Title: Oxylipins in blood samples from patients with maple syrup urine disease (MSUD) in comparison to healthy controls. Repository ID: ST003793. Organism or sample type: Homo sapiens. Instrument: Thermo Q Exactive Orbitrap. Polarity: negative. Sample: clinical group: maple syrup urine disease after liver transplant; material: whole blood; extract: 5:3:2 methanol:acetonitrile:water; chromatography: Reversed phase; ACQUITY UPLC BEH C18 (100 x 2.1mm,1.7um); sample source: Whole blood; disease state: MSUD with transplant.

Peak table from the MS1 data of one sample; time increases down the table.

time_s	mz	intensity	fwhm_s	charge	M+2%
46	638.147	1.2e5	3	-	-
46	206.869	1.2e5	3	-	-
46	477.883	1.2e5	4	-	-
46	266.967	1.2e5	3	-	-
46	165.024	1.1e5	4	-	-
46	376.082	1.1e5	3	-	-
46	148.043	1.1e5	3	-	-
46	659.086	9.6e4	3	-	-
46	140.045	9.5e4	3	-	-
46	128.932	9.1e4	5	-	-
46	747.076	8.9e4	2	-	-
46	200.056	8.8e4	2	-	-
46	207.050	8.7e4	4	-	-
46	170.832	7.9e4	3	-	-
47	639.130	3.9e5	4	1	-
47	163.027	2.9e5	5	-	-
47	285.989	2.7e5	7	-	-
47	152.011	2.1e5	4	-	-
47	193.815	2.0e5	5	-	-
47	329.031	1.8e5	5	-	-
47	636.086	1.8e5	4	-	-
47	313.054	1.7e5	4	-	-
47	264.964	1.4e5	6	-	-
47	114.055	1.4e5	5	-	-
47	139.050	1.3e5	5	-	-
47	661.114	1.3e5	5	-	-
47	369.983	1.3e5	6	-	-
47	175.027	1.3e5	5	-	-
47	499.955	1.2e5	5	-	-
47	164.839	1.2e5	5	-	-
47	304.079	1.1e5	4	-	-
47	152.001	1.0e5	4	-	-
47	497.045	8.1e4	4	-	-
47	606.075	2.1e5	5	-	-
47	417.022	1.6e5	6	-	-
47	677.086	1.6e5	4	-	-
47	483.981	1.1e5	4	-	-
47	517.038	9.5e4	3	-	-
47	583.174	9.0e4	3	-	-
47	692.042	2.3e5	5	-	-
47	411.030	1.9e5	4	-	-
47	477.076	1.1e5	3	-	-
47	653.062	1.1e5	4	-	-
47	226.996	9.6e4	2	-	-
47	304.924	9.1e4	2	-	-
48	379.972	2.1e5	5	-	-
48	594.999	2.0e5	5	-	-
48	579.026	2.0e5	5	-	-
48	631.080	1.7e5	5	-	-
48	305.062	1.0e5	2	-	-
48	640.093	7.9e4	3	-	-
48	118.926	7.7e4	2	-	-
48	246.941	2.5e5	6	-	-
48	136.963	2.0e5	5	-	-
48	318.512	1.9e5	5	-	-
48	158.924	1.8e5	5	-	-
48	384.912	1.3e5	5	-	-
48	112.050	1.2e5	5	-	-
48	304.906	1.0e5	4	-	-
48	427.005	1.0e5	3	-	-
48	182.856	1.0e5	1	-	-
48	448.987	7.6e4	3	-	-
48	588.075	1.5e5	4	-	-
48	194.936	1.3e5	4	-	-
48	683.991	1.3e5	4	-	-
48	148.963	1.2e5	4	-	-
48	576.910	7.1e4	4	-	-
49	445.006	2.0e5	2	-	-
49	362.919	1.7e5	3	-	-
49	557.043	1.6e5	4	-	-
49	216.918	1.3e5	5	-	-
49	687.035	1.1e5	3	-	-
49	647.910	9.3e4	3	-	-
49	604.948	9.3e4	2	-	-
49	436.954	8.9e4	3	-	-
49	232.883	7.5e4	3	-	-
49	609.954	2.0e5	4	-	-
49	612.999	1.4e5	4	-	-
49	362.929	1.2e5	4	-	-
49	216.909	9.2e4	2	-	-
49	530.912	9.1e4	2	-	-
49	194.927	7.1e4	2	-	-
52	118.003	9.5e4	2	-	-
52	119.034	5.5e5	8	-	-
52	105.018	1.6e5	1	-	-
52	147.029	6.0e5	2	-	-
52	131.034	5.8e5	2	-	-
52	293.115	5.7e5	2	-	-
52	320.063	5.5e5	2	-	-
52	201.037	5.4e5	2	-	-
52	305.045	4.8e5	2	-	-
52	392.150	4.6e5	2	-	-
52	229.156	4.3e5	2	-	-
52	338.067	4.1e5	14	-	-
52	219.077	3.8e5	2	-	-
52	170.020	3.7e5	1	-	-
52	213.026	3.6e5	2	-	-
52	364.119	3.5e5	2	-	-
52	448.140	3.4e5	2	-	-
52	384.107	3.2e5	2	-	-
